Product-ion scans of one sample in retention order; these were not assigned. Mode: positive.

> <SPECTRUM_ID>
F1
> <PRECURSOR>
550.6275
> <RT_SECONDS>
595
211.1010:0.06  241.2746:0.07
246.0034:0.06  267.1716:0.07
268.2963:0.18  282.2786:0.91
282.3130:0.16  283.2816:0.25
284.2530:0.09  294.2793:0.06
348.3230:0.07  363.1691:0.23
417.3358:0.07  419.2276:0.09
441.2211:0.11  492.5536:0.21
497.2818:0.20  498.2813:0.09
508.5477:0.38  509.5446:0.20
548.4254:0.65  550.6269:1.00

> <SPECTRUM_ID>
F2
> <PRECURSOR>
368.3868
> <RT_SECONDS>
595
109.1019:0.51  111.0792:0.45
116.1050:0.74  118.0811:0.41
122.1068:0.52  123.1171:0.54
125.0035:0.61  140.1427:0.53
141.1517:0.41  144.1369:0.47
149.1332:0.53  172.0896:0.45
175.1411:0.45  177.1568:0.50
184.0760:0.57  243.2006:0.41
280.2937:0.44  294.3168:0.64
308.2911:0.50  313.3238:0.68
324.3238:1.00  325.3446:0.54

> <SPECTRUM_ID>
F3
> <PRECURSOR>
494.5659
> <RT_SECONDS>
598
109.0646:0.11  124.1095:0.13
151.0768:0.08  167.9915:0.08
181.0486:0.09  240.2692:0.10
254.2851:0.13  272.2922:0.09
294.3134:0.11  296.3310:0.07
340.3130:0.11  355.3466:0.12
378.4062:0.09  413.4667:0.07
433.3205:0.08  438.5096:0.08
446.3698:0.09  455.3818:0.07
464.5267:0.08  492.3086:0.10
492.5511:0.11  494.5661:1.00

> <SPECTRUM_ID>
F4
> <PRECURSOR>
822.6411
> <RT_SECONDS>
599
137.8671:0.07  146.9810:0.13
173.0757:0.07  184.0711:1.00
185.0749:0.09  200.1164:0.07
263.1868:0.06  367.1364:0.09
374.1566:0.13  385.1908:0.06
392.1708:0.08  438.5121:0.09
449.4117:0.06  476.2607:0.08
761.5315:0.09  763.5479:0.07
765.5746:0.08  819.5211:0.18
819.6058:0.08  820.6050:0.09
820.6658:0.07  822.6389:0.36

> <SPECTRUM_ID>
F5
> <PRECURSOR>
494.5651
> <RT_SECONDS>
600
105.0683:0.09  111.1149:0.08
173.1345:0.08  181.0571:0.09
239.1797:0.08  240.1891:0.08
244.2638:0.09  254.2831:0.30
255.2812:0.09  269.3076:0.08
279.2798:0.09  282.2811:0.09
282.3112:0.09  294.2830:0.09
294.3133:0.32  295.3145:0.13
308.3263:0.10  324.3704:0.08
407.3896:0.11  425.1740:0.08
492.4526:0.09  494.5656:1.00

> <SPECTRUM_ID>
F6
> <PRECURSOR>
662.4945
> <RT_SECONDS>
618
133.0904:0.15  141.0950:0.18
151.1451:0.14  152.0850:0.14
205.1787:0.16  252.0894:0.14
264.2680:0.19  289.1895:0.14
376.1224:0.13  379.3718:0.19
478.3207:0.15  503.4995:0.14
522.3814:0.15  522.6025:0.14
538.5894:0.18  577.5190:0.14
602.4769:0.13  659.5665:0.18
659.6281:0.17  660.6061:0.18
660.6448:0.70  662.4947:1.00

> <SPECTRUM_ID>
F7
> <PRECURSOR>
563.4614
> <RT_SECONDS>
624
134.0679:0.14  174.1533:0.13
207.1682:0.15  270.3163:0.16
281.2848:0.14  282.3124:0.62
284.2938:0.20  285.3552:0.14
286.3029:0.19  287.3197:0.15
294.2780:0.19  501.3907:0.18
503.4425:0.41  504.4640:0.14
520.5797:1.00  521.5837:0.41
547.5070:0.13  548.5877:0.29
560.5770:0.18  561.4114:0.32
561.5171:0.17  563.4594:0.76

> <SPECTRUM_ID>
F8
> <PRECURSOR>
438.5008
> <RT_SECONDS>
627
112.1156:0.04  116.0569:0.05
119.0853:0.04  135.1146:0.04
173.1208:0.04  183.0871:0.04
183.1812:0.07  186.1853:0.05
226.2459:0.06  241.2134:0.08
242.2784:0.05  244.2615:0.08
246.9547:0.04  265.1051:0.06
313.3230:0.05  327.3118:0.04
335.2865:0.05  376.2643:0.04
379.1425:0.04  390.3214:0.05
436.4383:0.05  438.5021:1.00

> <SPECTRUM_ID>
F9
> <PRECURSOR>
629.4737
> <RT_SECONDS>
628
111.1157:0.09  124.0832:0.12
135.1146:0.09  144.0760:0.09
148.0843:0.14  166.0949:0.10
212.2255:0.09  213.0836:0.12
237.1755:0.10  239.0488:0.11
254.0717:0.09  264.2647:0.24
281.1163:0.09  287.3127:0.09
299.1891:0.10  302.1985:0.10
317.2036:0.22  373.2387:0.11
511.2764:0.11  527.3673:0.09
627.6688:0.13  629.4741:1.00

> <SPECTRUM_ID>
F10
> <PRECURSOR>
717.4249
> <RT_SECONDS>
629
151.1108:0.12  184.0709:0.49
185.0756:0.10  239.2403:0.16
240.2382:0.06  243.1365:0.11
264.2692:0.07  308.3099:0.10
339.2908:0.07  441.2137:0.06
497.2803:1.00  498.2824:0.24
499.2840:0.10  551.4974:0.10
575.5016:0.48  576.5069:0.31
577.5142:0.71  578.5224:0.26
579.5275:0.07  580.5446:0.08
715.5210:0.14  717.4173:0.22

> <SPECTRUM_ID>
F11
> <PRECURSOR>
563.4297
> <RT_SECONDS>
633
109.1043:0.15  110.0699:0.13
123.1108:0.13  124.1209:0.13
149.0244:0.23  282.3154:0.35
286.3063:0.24  309.3854:0.13
314.3424:0.14  364.3199:0.13
451.3006:0.51  501.3867:0.16
503.4376:0.15  507.5685:0.17
520.5873:0.46  533.8542:0.13
543.5341:0.14  548.5763:0.20
560.4918:0.14  561.4054:0.18
561.5223:0.18  563.4285:1.00

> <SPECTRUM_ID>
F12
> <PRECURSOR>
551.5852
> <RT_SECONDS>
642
112.1208:0.16  130.0905:0.15
181.0479:1.00  199.0565:0.24
254.2873:0.44  264.2626:0.30
268.2958:0.48  270.2751:0.88
282.2739:0.20  282.3117:0.46
283.3141:0.19  284.2682:0.25
296.3300:0.32  298.3110:0.33
311.2917:0.88  492.5488:0.89
493.5554:0.38  494.5463:0.16
506.4883:0.16  510.5666:0.17
519.5505:0.24  535.5574:0.16

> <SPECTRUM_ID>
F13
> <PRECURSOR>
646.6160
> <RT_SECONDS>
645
124.0875:0.08  133.1077:0.08
166.0962:0.13  181.0469:0.14
252.2666:0.12  262.2509:0.28
262.2815:0.07  264.2669:1.00
264.3066:0.07  265.2698:0.24
266.2756:0.11  276.1229:0.06
280.2628:0.06  282.2792:0.19
283.2791:0.10  286.3169:0.10
299.2616:0.07  608.4225:0.08
610.5936:0.06  628.6052:0.08
644.5983:0.24  646.6249:0.16

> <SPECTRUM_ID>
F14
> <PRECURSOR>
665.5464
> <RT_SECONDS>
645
105.0745:0.16  111.1158:0.13
123.0754:0.13  137.1399:0.21
174.1231:0.15  186.1562:0.13
202.0926:0.15  204.1376:0.57
205.1387:0.38  232.1286:0.15
241.2440:0.13  248.1268:0.17
258.2758:0.17  276.1231:1.00
277.1259:0.49  278.1350:0.15
283.2674:0.13  285.6949:0.15
294.1332:0.23  319.3454:0.13
427.3659:0.13  662.6533:0.16

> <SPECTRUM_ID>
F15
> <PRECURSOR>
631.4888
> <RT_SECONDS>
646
147.1033:0.16  150.1033:0.10
154.0951:0.11  179.1759:0.11
219.1802:0.09  268.2919:0.18
280.1205:0.09  286.3196:0.09
311.2632:0.10  319.2174:0.37
320.3473:0.11  322.2394:0.10
356.3227:0.16  542.4807:0.09
548.4514:0.10  573.5222:0.09
575.4329:0.11  591.4173:0.10
607.4590:0.11  619.2848:0.12
628.6351:0.11  631.4892:1.00

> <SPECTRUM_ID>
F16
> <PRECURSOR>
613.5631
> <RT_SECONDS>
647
113.1335:0.11  115.0861:0.26
137.1397:0.12  141.0620:0.10
166.0986:0.19  169.1322:0.12
221.1981:0.11  269.2422:0.10
296.3359:0.11  307.3020:0.23
314.2782:0.14  336.3384:0.09
363.3597:0.13  369.3000:0.10
418.3396:0.09  446.3948:0.10
451.3605:0.11  480.5119:0.28
521.2261:0.10  569.4407:0.09
610.4593:0.10  613.5645:1.00

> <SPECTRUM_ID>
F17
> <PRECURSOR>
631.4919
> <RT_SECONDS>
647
152.0802:0.11  155.1774:0.10
264.2685:0.11  269.2455:0.10
271.2128:0.10  285.3016:0.10
304.1841:0.10  309.1574:0.12
319.2261:0.37  320.2221:0.13
350.3145:0.11  357.1115:0.12
389.3334:0.11  563.2181:0.11
569.5467:0.13  574.5279:0.12
619.3004:0.11  629.4012:0.11
629.4816:0.16  629.5450:0.16
629.6331:0.13  631.4896:1.00

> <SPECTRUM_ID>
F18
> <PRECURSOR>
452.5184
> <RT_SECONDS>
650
111.1129:0.14  137.1376:0.06
169.1170:0.07  214.2527:0.07
226.2502:0.07  228.2681:0.07
229.2593:0.07  244.2586:0.10
256.2990:0.08  276.1759:0.07
279.1539:0.06  282.3194:0.06
284.2923:0.07  287.3068:0.07
294.9555:0.06  301.1432:0.14
325.1481:0.06  344.1179:0.06
410.4330:0.06  413.3015:0.07
450.4013:0.07  452.5185:1.00

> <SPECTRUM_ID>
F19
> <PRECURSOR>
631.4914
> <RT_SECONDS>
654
103.1274:0.11  165.1413:0.09
226.2471:0.09  241.2070:0.17
283.2874:0.09  292.2555:0.08
309.1263:0.08  313.2764:0.09
317.1714:0.10  319.2255:0.21
320.2386:0.09  331.1653:0.09
331.2268:0.11  356.3347:0.08
375.2441:0.19  391.2699:0.09
430.2433:0.08  479.4395:0.08
543.5148:0.08  572.4860:0.08
629.5350:0.10  631.4910:1.00

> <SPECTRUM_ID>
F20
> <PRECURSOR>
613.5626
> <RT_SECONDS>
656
95.0902:0.31  107.0827:0.28
115.0912:0.24  139.1138:0.25
151.1109:0.26  189.1732:0.33
219.1008:0.28  235.2298:0.25
242.2111:0.25  304.2970:0.25
334.2397:0.29  336.3350:0.27
340.2978:0.26  363.2193:0.34
375.4018:0.25  458.2962:0.27
474.3552:0.24  569.3597:0.29
577.5047:0.27  585.5583:0.26
611.5771:0.25  613.5665:1.00

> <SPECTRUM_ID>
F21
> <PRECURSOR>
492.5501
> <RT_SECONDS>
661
85.1184:0.14  124.0877:0.20
125.0906:0.11  184.1655:0.12
239.1463:0.11  240.2666:0.13
242.2427:0.16  254.2474:0.27
254.2818:0.14  255.2436:0.14
270.3112:0.12  296.3195:0.13
308.3232:0.12  422.3984:0.34
463.4957:0.17  478.4619:0.21
490.3663:0.14  490.4211:0.25
490.4707:0.13  490.5258:0.32
490.5967:0.11  492.5524:1.00

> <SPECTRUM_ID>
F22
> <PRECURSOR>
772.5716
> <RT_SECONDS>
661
125.0039:0.11  155.1059:0.06
164.0072:0.09  184.0722:1.00
222.1606:0.07  247.2435:0.08
268.0959:0.06  283.2812:0.06
307.1168:0.06  321.2279:0.06
322.2156:0.09  341.3066:0.07
369.2350:0.06  379.2994:0.07
391.2756:0.11  466.5305:0.08
467.5322:0.09  587.5389:0.06
766.3973:0.07  769.5257:0.06
769.6864:0.06  772.5681:0.56

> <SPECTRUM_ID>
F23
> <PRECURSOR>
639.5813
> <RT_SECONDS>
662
118.0879:0.12  123.1241:0.10
125.1306:0.11  151.1480:0.10
166.0881:0.09  256.2596:0.11
266.2794:0.11  286.3038:0.09
286.3274:0.12  315.1959:0.11
322.3334:0.14  336.3665:0.10
345.2734:0.09  428.1930:0.10
436.4386:0.09  468.5574:0.10
487.0835:0.10  510.5569:0.15
557.5176:0.10  573.4243:0.11
635.6147:0.11  639.5792:1.00

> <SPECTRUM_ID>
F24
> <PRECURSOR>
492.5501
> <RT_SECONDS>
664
124.0877:0.15  124.1098:0.09
141.1238:0.09  149.0244:0.09
155.0045:0.11  187.0352:0.13
219.1075:0.12  221.1514:0.12
251.0246:0.10  254.2809:0.12
256.3088:0.09  269.2952:0.10
270.3074:0.10  284.2960:0.09
285.2890:0.12  308.3340:0.10
361.8049:0.11  419.3243:0.11
422.4143:0.11  490.4940:0.11
490.5352:0.19  492.5491:1.00

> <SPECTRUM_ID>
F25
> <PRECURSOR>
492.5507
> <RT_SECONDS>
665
112.1126:0.06  114.0510:0.05
124.0877:0.06  138.1334:0.07
160.0817:0.06  163.1192:0.06
191.1858:0.05  221.0772:0.07
254.2820:0.06  268.2519:0.06
289.1394:0.06  292.2679:0.05
300.0231:0.06  313.2645:0.05
317.1256:0.06  373.0836:0.07
422.4107:0.07  450.3312:0.06
490.3954:0.08  490.5214:0.13
490.5625:0.10  492.5484:1.00

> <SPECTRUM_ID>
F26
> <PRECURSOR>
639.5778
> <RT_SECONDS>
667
99.0917:0.12  136.0476:0.12
136.0801:0.14  144.0596:0.14
152.1463:0.13  193.1861:0.14
264.2686:0.21  270.3162:0.15
282.2840:0.23  283.2600:0.13
284.2681:0.16  285.2039:0.14
319.3270:0.14  355.3327:0.14
359.3499:0.14  368.3823:0.13
381.3683:0.13  435.4330:0.19
511.5609:0.16  595.2961:0.13
618.6518:0.16  639.5815:1.00

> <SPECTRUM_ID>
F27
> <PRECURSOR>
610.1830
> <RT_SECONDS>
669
147.0655:0.11  149.0415:0.14
166.0980:0.08  221.0808:0.29
222.0821:0.08  239.0943:0.32
240.0966:0.11  266.9966:0.15
281.0497:0.14  285.0065:0.26
299.0602:0.29  300.0607:0.09
313.1094:0.07  344.9732:0.10
345.9833:0.07  355.0690:1.00
356.0687:0.37  357.0681:0.29
358.0715:0.14  400.9871:0.11
415.0347:0.21  419.0002:0.09

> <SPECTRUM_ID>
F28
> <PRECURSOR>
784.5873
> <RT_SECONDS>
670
146.9799:0.07  184.0720:0.77
185.0727:0.08  233.0806:0.08
279.0851:0.63  280.0867:0.11
297.0955:1.00  298.1012:0.16
336.1425:0.08  337.1478:0.08
353.1552:0.28  409.2198:0.19
465.2820:0.12  466.2915:0.09
483.2968:0.07  598.4790:0.10
599.5028:0.10  721.4758:0.10
722.4904:0.13  723.4935:0.14
781.5530:0.15  782.5628:0.16

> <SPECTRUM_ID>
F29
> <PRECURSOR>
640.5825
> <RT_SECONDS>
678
102.0662:0.49  102.1254:0.70
115.0443:0.47  117.0616:0.48
132.1049:0.63  137.1327:0.68
166.1183:0.48  233.1399:0.53
255.2279:0.51  283.2608:0.55
284.2654:0.55  286.3098:0.51
306.2073:0.51  311.2862:0.47
312.2971:1.00  323.3040:0.52
343.2144:0.55  391.2262:0.55
468.2529:0.61  595.4469:0.47
637.4435:0.48  640.5859:0.66

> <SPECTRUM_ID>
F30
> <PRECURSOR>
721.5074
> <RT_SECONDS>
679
45.0067:0.13  124.0900:0.13
135.1154:0.13  147.1146:0.13
165.1621:0.15  184.0718:1.00
184.1253:0.14  190.0993:0.13
212.1515:0.12  294.2702:0.13
547.5185:0.13  577.5173:0.22
579.5219:0.13  580.5350:0.17
584.5077:0.13  607.3885:0.21
635.3798:0.13  657.5931:0.12
663.4564:0.32  685.4427:0.52
719.4932:0.17  719.5523:0.21

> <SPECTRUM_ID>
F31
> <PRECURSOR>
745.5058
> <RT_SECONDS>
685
99.0820:0.13  151.1453:0.16
164.0074:0.14  184.0715:1.00
263.2417:0.12  351.1897:0.17
553.3282:0.12  601.5273:0.12
603.5347:0.27  604.5400:0.19
604.6021:0.12  605.5422:0.27
605.6486:0.13  607.3923:0.27
608.3845:0.16  610.4083:0.14
663.4531:0.23  664.4462:0.17
685.4424:0.45  686.4276:0.28
743.5922:0.13  743.6167:0.12

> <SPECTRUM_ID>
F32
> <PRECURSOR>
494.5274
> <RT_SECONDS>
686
107.0847:0.14  109.1039:0.14
120.0788:0.14  228.2333:0.13
233.1670:0.14  242.2449:0.14
254.2814:0.25  256.2599:0.13
266.0805:0.12  266.1519:0.16
268.3006:0.15  270.3258:0.16
272.2577:0.13  282.3072:0.13
296.3252:0.14  312.3213:0.12
450.5028:0.12  478.5507:0.14
479.2250:0.11  492.3429:0.12
492.5473:0.69  494.5311:1.00

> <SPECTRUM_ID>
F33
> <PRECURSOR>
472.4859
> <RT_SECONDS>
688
111.0751:0.13  119.0032:0.12
124.0902:0.16  173.1188:0.14
184.2110:0.12  199.2315:0.14
209.1934:0.12  218.1517:0.12
227.2468:0.16  283.1802:0.16
287.9336:0.10  298.3311:0.12
312.3149:0.10  313.1938:0.15
317.1783:0.12  337.3036:0.12
427.3205:0.10  468.5200:0.14
469.3035:0.13  470.4017:0.10
470.5178:0.11  472.4879:1.00

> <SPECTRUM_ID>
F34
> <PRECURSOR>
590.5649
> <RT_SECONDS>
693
134.0155:0.15  140.0750:0.14
252.2705:0.14  254.2794:0.15
282.2821:0.17  284.2881:0.17
286.3046:0.14  303.1689:0.14
306.2757:0.26  307.3138:0.14
308.2906:0.26  310.3156:0.24
311.3050:0.17  323.2996:0.20
325.3251:0.19  326.3262:0.24
476.4031:0.16  587.5334:0.20
588.0651:0.13  588.4940:1.00
588.5435:0.19  590.5596:0.88

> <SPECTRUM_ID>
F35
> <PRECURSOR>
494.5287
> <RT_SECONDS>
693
129.0947:0.04  133.0638:0.03
199.2227:0.03  211.2337:0.04
228.2754:0.03  240.2287:0.03
243.2658:0.03  244.2605:0.03
254.2453:0.05  254.2812:0.07
270.2820:0.04  271.2746:0.03
272.2917:0.05  282.3123:0.04
287.1308:0.03  438.4664:0.03
450.4992:0.07  464.5603:0.03
465.5163:0.04  478.5294:0.03
492.5483:0.57  494.5280:1.00

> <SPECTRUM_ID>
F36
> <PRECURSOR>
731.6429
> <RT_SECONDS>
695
123.1145:0.12  125.0009:0.11
130.0833:0.10  135.0890:0.09
175.1247:0.10  184.0704:1.00
185.0736:0.15  192.1783:0.09
194.0790:0.11  207.0588:0.09
360.3444:0.13  379.3125:0.12
466.5412:0.09  510.5389:0.10
671.5843:0.10  671.6271:0.12
672.6261:0.11  686.4341:0.12
687.4369:0.18  728.6217:0.13
729.6072:0.45  731.6437:0.30

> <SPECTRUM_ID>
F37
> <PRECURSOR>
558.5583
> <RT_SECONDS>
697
95.0885:0.17  119.0488:0.14
123.0819:0.17  189.1133:0.13
216.9202:0.14  247.2055:0.14
255.2876:0.15  267.2790:0.14
269.2489:0.23  286.3167:0.19
287.2088:0.18  317.2917:0.14
391.2776:0.14  399.2056:0.14
423.2864:0.18  445.3540:0.14
478.4952:0.14  538.5208:0.18
540.5617:0.14  555.4625:0.16
556.5912:0.51  558.5590:1.00

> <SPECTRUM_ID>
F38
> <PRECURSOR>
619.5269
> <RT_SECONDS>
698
126.1375:0.22  133.0847:0.19
196.1096:0.16  209.1244:0.17
231.1381:0.15  252.2759:0.20
264.2652:0.34  306.2772:0.29
308.2599:0.16  326.3281:0.19
335.3422:0.20  336.3169:0.31
338.3522:0.15  354.3521:0.16
557.4508:0.21  558.4453:0.15
559.5160:0.22  576.4739:0.16
616.5709:0.23  617.4789:0.28
617.5111:0.16  619.5269:1.00

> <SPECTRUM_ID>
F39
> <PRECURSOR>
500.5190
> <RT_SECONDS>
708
111.0878:0.10  167.1374:0.15
170.1034:0.17  185.0189:0.12
227.1901:0.14  254.2821:0.15
255.2863:0.12  262.2592:0.10
270.2744:0.13  281.3103:0.16
293.2747:0.11  315.3051:0.10
340.3448:0.10  345.1033:0.11
363.1785:0.15  453.2300:0.15
453.3739:0.13  457.3657:0.11
460.4662:0.11  479.5226:0.11
497.5640:0.39  500.5176:1.00

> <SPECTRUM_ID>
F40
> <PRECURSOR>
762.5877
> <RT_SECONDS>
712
111.1169:0.04  124.1182:0.04
125.0000:0.05  169.1631:0.04
184.0717:1.00  185.0745:0.14
193.1309:0.04  510.5498:0.05
649.4243:0.04  759.6011:0.04
759.6832:0.14  760.5932:0.06
760.6744:0.09  762.5877:0.16

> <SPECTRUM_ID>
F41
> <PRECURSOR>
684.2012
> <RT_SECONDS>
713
99.0837:0.12  221.0837:0.32
222.0798:0.14  225.0387:0.13
239.0929:0.21  285.0100:0.15
295.1068:0.15  300.0609:0.17
341.0144:0.20  342.0158:0.13
355.0646:1.00  356.0646:0.47
357.0642:0.15  359.0255:0.47
360.0282:0.18  361.0259:0.19
375.0808:0.15  429.0854:0.97
430.0845:0.13  431.0862:0.13
476.0090:0.15  615.4913:0.15

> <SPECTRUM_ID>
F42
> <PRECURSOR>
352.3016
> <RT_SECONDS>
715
113.0254:0.15  120.9844:0.13
121.1047:0.17  140.0506:0.11
161.0181:0.10  166.0950:0.19
168.0761:0.13  169.0827:0.12
184.0670:0.10  209.1238:0.14
227.2072:0.09  231.1434:0.18
241.1877:0.12  244.1233:0.13
251.1240:0.12  264.2643:0.10
280.0902:0.09  284.3012:0.08
298.1105:0.09  306.0780:0.08
350.2616:0.08  352.3011:1.00

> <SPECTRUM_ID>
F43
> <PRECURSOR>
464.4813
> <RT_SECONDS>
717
112.0829:0.25  123.1149:0.26
125.1307:1.00  147.9896:0.26
176.0869:0.28  181.0918:0.25
194.0355:0.26  213.0871:0.25
235.0928:0.31  242.2922:0.40
254.2848:0.50  258.2755:0.31
267.2886:0.30  282.3110:0.27
284.2908:0.62  301.9333:0.29
319.2563:0.28  324.3558:0.26
364.2204:0.31  403.2111:0.25
406.3267:0.27  462.3184:0.25

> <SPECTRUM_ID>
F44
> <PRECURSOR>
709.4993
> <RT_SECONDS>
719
122.0715:0.16  125.1368:0.12
132.0956:0.10  167.0727:0.10
173.0824:0.10  174.1454:0.10
264.2695:0.12  281.0896:0.11
322.2883:0.12  339.2226:0.10
401.2452:0.11  417.1244:0.10
426.3465:0.10  566.5486:0.12
641.5106:1.00  642.5123:0.52
643.5206:0.20  646.5651:0.10
670.4638:0.11  706.1395:0.12
707.1276:0.15  707.6440:0.10

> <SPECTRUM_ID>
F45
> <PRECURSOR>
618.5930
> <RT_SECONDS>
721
123.0885:0.11  124.0855:0.21
125.0752:0.09  133.0824:0.09
147.0794:0.10  162.0823:0.09
173.1606:0.10  212.2320:0.11
264.2658:0.16  265.1739:0.09
273.2661:0.14  288.2778:0.09
320.3265:0.12  338.3429:0.14
395.3067:0.09  558.5261:0.09
559.5105:0.13  560.5387:0.13
615.5037:0.12  616.4984:0.21
616.5764:0.16  618.5968:1.00

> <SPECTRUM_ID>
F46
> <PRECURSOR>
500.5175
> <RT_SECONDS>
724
91.0595:0.07  107.0890:0.07
107.9671:0.06  124.0896:0.07
135.1173:0.07  181.0811:0.06
187.1473:0.06  197.0934:0.06
215.1757:0.06  256.2985:0.07
268.2938:0.06  269.3042:0.06
272.3204:0.08  278.2805:0.06
286.3084:0.07  303.1054:0.06
325.1260:0.06  497.1900:0.06
497.5727:1.00  498.4524:0.08
498.5746:0.30  500.5168:0.75

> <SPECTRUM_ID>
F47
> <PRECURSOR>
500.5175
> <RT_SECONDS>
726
106.0649:0.06  124.0895:0.05
128.1052:0.04  135.1196:0.07
190.1013:0.05  191.1772:0.05
201.0707:0.06  242.2823:0.05
243.2791:0.04  245.2574:0.04
251.1025:0.05  251.2160:0.06
255.2861:0.06  256.2603:0.05
268.1408:0.05  268.3058:0.05
455.3476:0.05  496.5710:0.05
497.5742:1.00  497.6737:0.06
498.5772:0.26  500.5177:0.57

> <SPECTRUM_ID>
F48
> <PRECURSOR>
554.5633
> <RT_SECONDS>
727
142.1667:0.11  254.2826:0.20
264.2654:0.40  265.2660:0.15
268.3006:0.13  269.3105:0.11
282.3122:0.36  283.3138:0.13
285.3022:0.12  286.3051:0.21
293.1413:0.11  296.2948:0.12
297.2312:0.12  493.5532:0.32
494.5627:0.14  495.5664:0.16
508.5770:0.12  535.5718:0.13
551.5927:0.11  552.5328:0.13
552.6047:0.31  554.5620:1.00

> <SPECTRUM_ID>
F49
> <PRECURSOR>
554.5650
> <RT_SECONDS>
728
135.1177:0.11  254.2829:0.48
257.2677:0.11  264.2641:0.43
268.3003:0.16  282.2801:0.14
282.3152:0.39  283.3166:0.31
286.3107:0.15  295.1573:0.12
296.3311:0.24  298.3215:0.13
492.5527:0.29  493.5573:0.15
494.5667:0.33  506.5629:0.24
507.5657:0.14  534.5722:0.11
551.5991:0.20  552.3058:0.11
552.6062:0.50  554.5669:1.00

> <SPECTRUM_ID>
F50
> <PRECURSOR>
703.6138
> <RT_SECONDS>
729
121.0660:0.14  133.1102:0.13
166.0753:0.18  166.0967:0.32
184.0716:1.00  185.0759:0.23
210.1582:0.14  247.2155:0.15
283.2646:0.17  311.2486:0.13
339.2887:0.18  357.1539:0.13
366.2464:0.14  494.5675:0.23
495.5660:0.17  515.4818:0.14
642.5181:0.17  643.5903:0.28
700.1644:0.15  700.6710:0.17
701.5674:0.83  703.6213:0.90

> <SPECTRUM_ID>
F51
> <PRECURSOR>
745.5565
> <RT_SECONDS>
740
124.0839:0.15  133.0820:0.14
137.0509:0.14  184.0699:0.62
221.0457:0.15  239.0928:0.14
341.2997:0.19  494.5628:0.23
495.5706:0.21  601.5113:0.14
603.5363:0.32  604.5235:0.20
605.5516:0.24  619.5283:0.36
620.5214:0.14  633.4482:0.12
675.5786:0.14  743.6138:0.14
743.6262:0.22  743.6484:0.30
743.7792:0.12  745.5552:1.00

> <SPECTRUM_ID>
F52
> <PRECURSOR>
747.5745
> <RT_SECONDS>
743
184.0724:0.76  222.1244:0.16
263.2318:0.22  292.9338:0.16
308.2938:0.16  432.3195:0.16
452.4887:0.17  494.5579:0.31
510.5633:0.24  603.5107:0.25
603.5447:0.16  604.5465:0.25
605.5517:0.33  605.5967:0.19
606.5468:0.23  606.5850:0.17
619.5292:0.28  633.4324:0.19
744.6078:0.30  745.5548:0.62
745.6281:0.19  747.5749:1.00

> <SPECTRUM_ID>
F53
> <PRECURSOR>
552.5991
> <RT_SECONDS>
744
241.2685:0.17  254.2811:0.76
255.2829:0.24  266.2853:0.24
268.2995:0.37  282.2776:0.21
282.3140:0.92  283.3507:0.17
284.2941:0.25  296.3282:0.30
298.3549:0.16  395.4053:0.17
404.2456:0.17  492.5488:1.00
493.5479:0.32  494.5586:0.19
495.5683:0.20  506.5692:0.17
532.5433:0.28  534.5620:0.21
535.5653:0.17  550.6156:0.61

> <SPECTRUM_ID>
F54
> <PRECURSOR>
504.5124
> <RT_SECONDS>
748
123.0864:0.10  124.0876:0.11
135.1197:0.14  193.1561:0.10
193.1920:0.12  197.1327:0.10
208.1712:0.10  225.1296:0.08
270.0782:0.09  276.1956:0.09
277.9626:0.10  289.1157:0.09
345.1548:0.09  369.1887:0.08
378.3819:0.08  389.1848:0.10
419.3125:0.09  459.3530:0.11
501.4391:0.16  501.5169:0.22
502.5125:0.17  504.5149:1.00

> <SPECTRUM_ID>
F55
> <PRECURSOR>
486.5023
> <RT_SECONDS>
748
119.0749:0.09  120.0530:0.13
123.0798:0.11  134.9996:0.10
141.0882:0.10  162.1052:0.12
177.0724:0.13  192.0195:0.09
212.2263:0.09  216.9278:0.16
219.0571:0.11  224.8648:0.12
243.2149:0.13  277.1810:0.10
283.0801:0.10  286.3132:0.11
306.1035:0.09  327.2519:0.12
389.3025:0.10  428.3858:0.10
483.3382:0.09  486.4984:1.00

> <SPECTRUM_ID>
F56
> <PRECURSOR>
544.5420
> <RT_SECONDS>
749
137.1376:0.19  216.9263:0.17
227.0972:0.19  253.2717:0.16
264.2654:0.49  272.3011:0.16
280.2643:0.17  282.2791:0.24
284.3257:0.24  289.3287:0.17
292.3120:0.26  310.3264:0.17
409.4147:0.20  430.4209:0.17
490.5360:0.18  501.3572:0.17
503.3400:0.23  521.5786:0.18
541.5564:0.16  541.6002:0.79
542.5634:1.00  544.5494:0.30

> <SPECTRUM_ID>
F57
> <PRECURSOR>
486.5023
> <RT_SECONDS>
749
109.1001:0.12  122.1026:0.10
132.0959:0.14  137.1329:0.14
158.9619:0.10  165.1158:0.10
166.1340:0.12  188.1115:0.11
192.1105:0.13  225.0676:0.12
242.2518:0.11  254.2820:0.10
288.2882:0.12  304.3080:0.12
326.2710:0.11  349.1403:0.13
352.2413:0.12  404.4421:0.10
443.2216:0.10  447.0845:0.12
474.7545:0.11  486.5018:1.00

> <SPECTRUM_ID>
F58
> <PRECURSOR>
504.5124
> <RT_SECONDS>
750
110.0739:0.10  123.1129:0.10
124.0875:0.09  125.0904:0.08
144.0743:0.07  214.2090:0.09
240.2687:0.09  256.2575:0.07
266.1332:0.08  277.1347:0.08
278.2744:0.11  284.2889:0.08
317.3132:0.09  346.1676:0.08
457.3715:0.07  457.3996:0.12
459.3318:0.08  460.3037:0.08
501.3225:0.09  501.5217:0.19
502.5214:0.16  504.5114:1.00

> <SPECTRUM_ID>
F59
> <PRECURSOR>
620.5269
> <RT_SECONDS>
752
111.0562:0.32  124.0901:0.39
144.1099:0.38  147.0794:0.28
243.1651:0.30  258.2737:0.35
264.2682:0.89  265.2701:0.31
282.2774:0.29  284.2819:0.27
334.3055:0.25  342.3092:0.47
461.4586:0.33  475.9850:0.28
485.3948:0.25  510.5623:0.25
540.0051:0.29  541.0378:0.27
574.5710:0.31  618.5287:0.28
618.5978:1.00  620.5347:0.77

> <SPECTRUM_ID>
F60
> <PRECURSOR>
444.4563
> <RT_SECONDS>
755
97.0644:0.09  101.0608:0.09
130.1590:0.07  145.0975:0.05
148.1133:0.10  149.1288:0.07
159.1175:0.09  191.1833:0.05
256.1210:0.06  258.2698:0.08
282.1648:0.06  346.2715:0.08
362.1906:0.10  374.2561:0.07
399.3216:0.12  401.3063:0.04
403.2002:0.05  442.3144:0.04
442.4022:0.06  444.4577:1.00

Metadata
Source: Homo sapiens
Acquired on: maXis
Sample: treatment: culture in medium at set pH; dose: pH 7; clinical group: cystic fibrosis; material: cystic fibrosis sputum
Dataset: WinCF pH Experiment Dec 2015
